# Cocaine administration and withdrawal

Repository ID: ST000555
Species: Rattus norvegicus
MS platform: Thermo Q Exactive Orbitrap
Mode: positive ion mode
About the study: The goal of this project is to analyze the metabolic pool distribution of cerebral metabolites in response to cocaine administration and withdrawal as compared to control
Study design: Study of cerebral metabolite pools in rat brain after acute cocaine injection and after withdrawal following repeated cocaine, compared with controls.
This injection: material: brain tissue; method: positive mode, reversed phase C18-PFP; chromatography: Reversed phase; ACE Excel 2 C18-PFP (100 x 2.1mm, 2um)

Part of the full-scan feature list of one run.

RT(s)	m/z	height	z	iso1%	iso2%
68	114.2	6.9e5	1	9	-
68	230.2	2.0e5	1	13	-
73	282.2	1.3e5	-	-	-
74	658.0	3.7e5	-	-	-
74	666.6	1.9e5	1	37	-
74	316.2	2.2e5	1	32	-
75	739.2	5.4e5	1	13	3
75	747.5	2.7e5	-	-	-
75	819.8	2.6e5	-	-	-
75	820.6	6.3e5	-	-	-
75	828.5	2.4e5	-	-	-
76	900.9	2.7e5	-	-	-
76	829.1	2.0e5	1	24	-
76	153.1	1.0e6	1	7	-
76	202.2	2.7e5	1	17	11
76	977.6	1.6e5	1	20	-
76	896.0	1.3e5	-	-	-
76	124.2	4.5e5	-	-	-
76	901.5	4.4e5	-	-	-
76	312.1	4.0e5	1	14	-
76	259.1	3.7e5	1	12	-
76	139.0	2.7e5	1	8	-
76	982.1	2.1e5	1	39	6
76	990.8	1.3e5	-	-	-
76	909.6	1.3e5	1	35	-
77	982.4	3.2e5	1	26	4
77	107.2	2.9e5	-	-	-
77	221.1	1.7e5	1	26	-
77	225.1	1.4e6	1	11	4
77	241.2	2.6e5	1	20	-
77	332.1	1.6e5	1	20	-
77	130.1	5.4e5	-	-	-
77	147.0	1.7e5	-	-	-
77	348.1	1.6e5	1	15	-
77	162.0	1.5e5	-	-	-
78	235.2	1.4e5	1	23	-
78	288.9	1.4e5	1	28	10
79	233.2	3.1e5	1	16	-
79	374.2	1.8e5	-	-	-
80	186.1	5.9e6	1	9	1
80	429.7	9.5e5	1	17	3
80	488.7	5.1e5	1	19	6
80	375.0	2.4e5	-	-	-
80	182.2	3.6e5	1	14	-
80	190.1	2.4e5	-	-	-
80	245.1	1.4e6	1	13	-
82	196.1	6.5e5	1	10	-
82	174.2	1.6e5	-	-	-
82	119.1	9.5e5	1	6	-
82	136.1	3.9e5	1	10	-
82	238.1	8.7e5	1	12	-
82	150.9	2.8e5	-	-	-
83	181.1	1.8e5	-	-	-
83	386.0	2.1e5	1	30	14
83	226.2	1.9e5	-	-	-
83	364.8	1.5e5	-	-	-
84	260.2	2.1e5	-	-	-
84	164.2	1.5e5	1	17	-
84	145.2	1.5e5	-	-	-
85	175.2	1.6e5	-	-	-
85	135.1	2.0e5	-	-	-
85	152.1	1.6e5	-	-	-
86	226.2	2.4e5	-	-	-
86	312.6	1.8e5	1	14	-
86	468.4	1.9e5	1	20	-
86	268.1	1.9e5	1	17	-
87	132.1	4.2e7	1	6	1
87	262.9	2.0e6	1	13	2
87	538.0	4.2e5	1	29	6
87	262.1	3.8e5	-	-	-
87	86.3	2.0e5	-	-	-
87	252.1	3.0e5	1	14	-
87	276.1	1.7e5	1	26	-
88	254.2	1.7e5	-	-	-
88	284.0	1.0e6	1	15	3
89	269.0	1.8e6	1	11	2
89	551.8	4.6e5	1	26	6
89	536.8	1.5e6	1	24	-
89	402.7	1.4e6	1	19	-
89	135.1	2.3e7	1	7	1
89	399.7	1.6e6	1	20	19
90	265.9	1.0e6	1	13	-
90	265.2	2.6e5	-	-	-
90	132.2	3.7e7	1	6	-
90	262.8	1.4e6	1	14	-
90	262.0	1.8e5	-	-	-
90	86.3	1.6e5	-	-	-
92	405.5	1.5e5	-	-	-
93	159.1	3.5e5	1	13	-
93	254.2	1.8e5	-	-	-
94	126.1	3.1e5	1	17	-
94	212.1	1.7e5	-	-	-
95	294.1	4.6e6	1	12	2
95	194.1	1.4e5	-	-	-
95	180.1	6.0e5	1	17	-
96	288.1	2.5e5	1	18	6
96	371.1	5.2e5	1	18	5
97	285.0	2.8e5	1	13	6
98	456.0	1.4e5	-	-	-
98	183.1	1.9e5	-	-	-
100	198.1	2.7e5	-	-	-
100	285.0	2.1e5	1	18	-
101	96.1	2.9e5	-	-	-
102	133.1	1.8e5	-	-	-
103	209.1	7.3e6	1	11	1
103	243.3	1.5e5	-	-	-
103	416.8	1.5e5	-	-	-
103	298.0	1.5e5	1	22	-
107	290.1	2.0e5	1	17	-
109	169.1	2.0e5	-	-	-
109	186.1	1.4e5	-	-	-
109	239.1	1.3e5	1	17	-
110	174.2	3.2e7	1	6	1
110	346.9	7.2e5	1	16	3
110	360.1	3.1e5	1	20	-
110	172.3	1.3e5	-	-	-
111	338.9	3.3e5	1	24	10
111	247.2	2.0e5	1	16	-
111	166.1	3.7e7	1	9	1
111	330.8	1.7e6	1	16	4
111	120.2	1.6e5	-	-	-
112	95.7	1.7e5	-	-	-
112	198.1	3.9e6	1	11	2
114	328.1	2.4e6	1	15	3
114	360.2	2.5e5	1	23	-
115	455.5	1.6e5	-	-	-
115	428.6	1.5e5	1	38	14
117	520.0	4.0e5	1	29	10
117	269.1	3.9e5	1	13	9
117	196.0	3.3e5	-	-	-
118	96.1	2.3e5	-	-	-
118	133.1	1.8e5	1	14	-
118	186.1	1.5e5	-	-	-
118	150.1	1.4e5	-	-	-
120	451.5	1.5e5	1	9	-
120	220.2	3.8e6	1	9	2
120	438.7	2.7e5	1	17	-
121	384.1	7.2e5	1	18	-
121	473.4	3.0e5	-	-	-
121	630.6	1.6e5	1	25	6
121	399.2	1.3e5	1	21	-
122	358.0	1.0e6	1	21	6
122	374.9	5.8e5	1	17	5
122	357.4	1.8e5	-	-	-
122	386.1	1.5e5	1	30	-
122	316.3	1.3e5	1	16	-
122	342.0	1.3e5	1	16	-
123	189.1	3.5e5	1	11	-
124	418.1	1.3e5	-	-	-
126	555.3	1.3e5	1	15	-
126	469.5	1.5e6	-	-	-
126	625.6	9.2e5	-	-	-
126	375.8	3.7e5	-	-	-
126	625.0	3.3e5	-	-	-
127	403.2	1.7e5	1	23	-
127	162.1	1.5e5	-	-	-
127	357.9	1.4e5	1	23	-
128	95.8	2.0e5	-	-	-
128	316.1	2.2e5	1	20	-
130	367.1	8.3e5	1	20	3
130	419.0	5.4e5	1	25	6
131	210.1	1.3e7	1	13	2
131	405.0	1.5e5	1	28	-
131	413.9	6.3e5	1	26	6
131	196.1	5.5e5	-	-	-
131	399.9	3.9e5	1	19	-
132	205.1	3.1e7	1	11	1
132	408.9	1.9e6	1	22	3
132	188.2	2.1e5	1	15	-
132	471.8	2.4e5	1	10	-
132	707.0	1.5e5	1	27	10
132	223.2	1.4e5	-	-	-
132	288.3	1.9e5	1	17	8
133	256.0	4.8e5	1	12	-
135	465.0	6.1e5	-	-	-
135	494.9	2.2e5	1	11	8
135	696.6	2.2e5	-	-	-
136	96.1	2.7e5	-	-	-
137	459.6	1.9e5	-	-	-
139	507.9	2.5e5	1	6	-
139	130.2	3.0e6	1	9	-
139	507.1	1.3e5	-	-	-
142	146.1	1.4e5	-	-	-
146	114.2	3.4e5	1	14	-
146	300.1	4.3e5	1	14	-
147	596.2	3.6e5	1	57	8
147	794.5	1.4e5	1	48	12
147	261.2	1.3e5	-	-	-
147	477.2	1.4e5	1	44	-
148	440.3	3.5e5	-	-	-
148	227.2	4.0e5	1	16	8
148	435.8	1.8e5	-	-	-
149	469.6	6.8e5	-	-	-
150	703.6	3.4e5	1	22	-
150	95.5	1.3e5	-	-	-
150	197.1	6.3e5	-	-	-
150	198.1	2.1e5	-	-	-
151	416.1	1.4e6	1	26	7
151	414.0	1.4e5	-	-	-
151	597.9	1.3e5	-	-	-
152	170.2	1.8e6	1	13	-
152	187.0	5.9e5	1	17	-
152	360.0	2.2e5	1	36	20
152	191.2	1.6e5	-	-	-
152	364.7	1.3e5	-	-	-
152	536.1	1.2e5	1	43	-
152	169.2	6.9e6	-	-	-
152	186.1	2.2e6	-	-	-
152	168.2	1.4e6	-	-	-
152	336.8	8.2e5	1	21	9
152	359.0	3.3e5	-	-	-
152	335.9	3.3e5	-	-	-
153	352.8	8.2e5	1	25	6
153	351.7	2.8e5	-	-	-
153	724.1	2.5e5	1	31	-
153	374.9	1.6e5	1	28	-
153	574.9	1.4e5	1	51	-
153	261.2	2.4e5	1	18	-
153	185.1	6.1e6	-	-	-
153	368.9	2.1e6	1	19	4
153	202.0	1.2e6	1	10	-
153	385.6	2.4e5	-	-	-
153	390.9	2.2e5	1	19	-
153	207.1	1.6e5	-	-	-
153	444.6	1.4e5	1	32	-
153	605.9	1.3e5	-	-	-
154	368.1	5.4e5	-	-	-
154	201.0	2.0e5	-	-	-
154	592.1	1.3e5	1	43	23
155	585.7	1.2e5	-	-	-
155	401.1	2.8e5	-	-	-
155	531.8	1.6e5	-	-	-
155	711.0	1.5e5	-	-	-
155	194.1	1.6e5	-	-	-
156	567.2	2.0e5	-	-	-
156	415.7	3.8e5	1	20	-
156	357.0	3.1e5	1	19	-
156	566.7	1.4e5	-	-	-
157	401.8	1.2e6	1	18	-
157	400.0	1.9e5	-	-	-
157	568.5	2.6e5	-	-	-
157	190.1	1.7e5	-	-	-
158	569.1	6.3e5	-	-	-
158	235.2	5.3e5	1	17	3
158	344.2	4.4e5	1	15	4
158	295.2	1.8e5	1	16	-
158	852.7	1.3e5	1	36	-
158	720.1	1.3e5	-	-	-
158	96.0	3.4e5	-	-	-
159	627.9	2.7e5	-	-	-
159	784.7	1.5e5	-	-	-
159	195.9	1.6e5	-	-	-
160	564.0	4.4e5	1	13	-
160	751.8	2.2e5	-	-	-
160	302.3	1.8e5	1	25	-
161	751.5	2.6e5	-	-	-
161	449.8	1.8e5	1	37	-
161	200.1	3.8e7	1	11	29
161	362.0	2.8e6	1	16	-
161	364.1	9.2e5	1	18	4
161	398.7	7.8e5	1	29	-
161	400.7	6.8e5	1	20	-
161	398.0	2.3e5	-	-	-
163	699.0	3.1e5	1	31	15
163	559.6	2.8e5	1	11	-
163	874.6	4.0e5	-	-	-
163	656.6	3.1e6	-	-	-
163	525.5	1.3e6	-	-	-
164	669.8	1.5e5	-	-	-
165	655.9	2.3e5	-	-	-
165	245.1	2.0e5	1	21	8
165	495.6	1.4e5	-	-	-
165	739.8	4.2e5	-	-	-
165	550.3	1.7e5	1	16	-
166	539.1	4.9e5	1	31	7
166	166.1	2.5e5	-	-	-
166	493.6	1.3e5	-	-	-
167	740.0	1.2e6	-	-	-
167	592.2	9.2e5	-	-	-
167	985.9	2.4e5	1	37	-
168	388.2	3.8e5	1	19	6
168	970.3	3.3e5	-	-	-
168	492.2	1.9e5	-	-	-
168	727.3	1.3e5	1	32	-
168	808.7	2.0e5	-	-	-
168	698.2	1.3e5	-	-	-
169	509.9	5.1e5	1	9	-
169	679.2	1.7e5	1	43	-
170	377.2	4.0e6	1	22	3
170	752.5	2.8e5	-	-	-
170	573.9	1.2e5	-	-	-
171	547.0	1.3e5	1	30	-
172	506.5	6.1e5	-	-	-
172	592.4	3.9e5	-	-	-
172	675.3	2.8e5	-	-	-
172	236.0	2.4e5	1	12	-
172	789.5	1.5e5	-	-	-
172	570.7	1.4e5	1	17	14
172	634.8	4.0e5	-	-	-
172	793.5	3.2e5	-	-	-
172	667.1	1.7e5	1	30	-
173	973.0	4.7e5	-	-	-
173	624.4	2.5e5	1	29	-
173	811.0	2.8e5	-	-	-
173	567.2	1.5e5	-	-	-
174	244.1	8.0e6	1	14	-
174	655.1	1.5e6	-	-	-
174	546.0	4.7e5	-	-	-
174	855.5	1.8e5	-	-	-
174	972.5	1.8e5	-	-	-
174	755.8	1.2e5	-	-	-
174	246.1	7.8e6	1	10	1
174	818.5	2.9e6	-	-	-
174	877.1	3.8e5	-	-	-
174	820.1	1.7e5	1	43	-
174	855.1	1.5e5	-	-	-
174	855.9	2.4e5	-	-	-
174	817.8	2.2e5	-	-	-
174	866.4	1.5e5	-	-	-
175	642.0	4.1e5	-	-	-
175	197.1	2.2e5	-	-	-
175	513.8	1.7e5	1	24	-
175	196.0	3.0e5	-	-	-
175	642.7	1.4e5	-	-	-
175	647.8	1.4e5	-	-	-
176	648.8	1.9e5	-	-	-
176	702.4	2.2e6	-	-	-
176	877.6	1.6e6	-	-	-
176	798.8	8.6e5	-	-	-
176	585.4	5.1e5	1	13	-
176	96.0	2.8e5	-	-	-
176	918.1	1.4e5	-	-	-
176	648.5	1.3e5	1	35	-
176	613.8	1.3e5	1	45	-
176	599.6	2.9e6	-	-	-
176	799.1	1.3e6	-	-	-
176	432.3	4.0e5	1	22	-
176	701.8	2.5e5	-	-	-
176	598.9	2.4e5	-	-	-
176	734.6	1.8e5	-	-	-
176	613.3	1.8e5	-	-	-
176	612.5	1.2e5	-	-	-
177	479.8	5.0e5	-	-	-
177	591.7	1.7e5	1	47	15
177	798.3	1.4e5	-	-	-
177	638.7	6.0e5	-	-	-
177	724.0	2.5e5	-	-	-
177	637.9	1.5e5	-	-	-
178	511.0	2.6e5	1	16	-
178	850.8	2.1e5	1	38	-
178	683.0	1.1e6	-	-	-
178	546.6	5.5e5	-	-	-
178	909.9	5.2e5	-	-	-
178	708.6	2.2e5	-	-	-
178	531.9	1.6e5	-	-	-
178	243.2	1.4e5	-	-	-
179	682.5	4.9e5	-	-	-
179	709.0	3.7e5	1	15	14
179	656.0	1.8e5	-	-	-
179	793.4	1.6e5	-	-	-
179	910.6	1.5e5	1	29	-
179	742.8	1.2e5	-	-	-
179	596.1	3.2e6	-	-	-
179	477.1	4.6e5	-	-	-
179	214.1	2.1e5	1	17	28
179	609.1	1.7e5	1	58	-
180	794.4	1.6e6	-	-	-
180	786.5	2.3e5	-	-	-
180	590.5	1.7e5	-	-	-
180	744.1	3.0e5	1	16	-
180	595.4	3.0e5	-	-	-
180	237.2	1.5e5	1	22	-
181	679.4	1.6e6	-	-	-
181	905.5	5.9e5	1	10	-
181	543.7	5.4e5	-	-	-
181	558.2	3.6e5	1	11	7
181	958.7	1.5e5	-	-	-
181	603.7	1.5e5	1	20	-
182	767.7	8.3e5	-	-	-
182	754.4	2.5e5	1	19	-
182	678.7	1.8e5	-	-	-
182	673.5	1.7e5	1	27	-
182	639.8	5.6e5	-	-	-
182	959.1	4.3e5	1	11	4
182	548.5	1.4e5	-	-	-
182	771.0	1.1e6	1	16	4
182	767.3	5.1e5	-	-	-
182	617.1	3.0e5	-	-	-
182	641.5	2.6e5	-	-	-
183	736.7	2.2e5	-	-	-
183	719.9	1.6e5	-	-	-
183	736.3	6.1e5	-	-	-
183	770.3	1.7e5	-	-	-
183	719.5	1.5e5	-	-	-
184	476.3	4.2e5	1	27	8
184	589.2	2.9e5	-	-	-
184	767.0	1.6e5	-	-	-
184	742.4	1.5e5	-	-	-
184	591.8	1.4e5	-	-	-
184	741.9	1.4e5	-	-	-
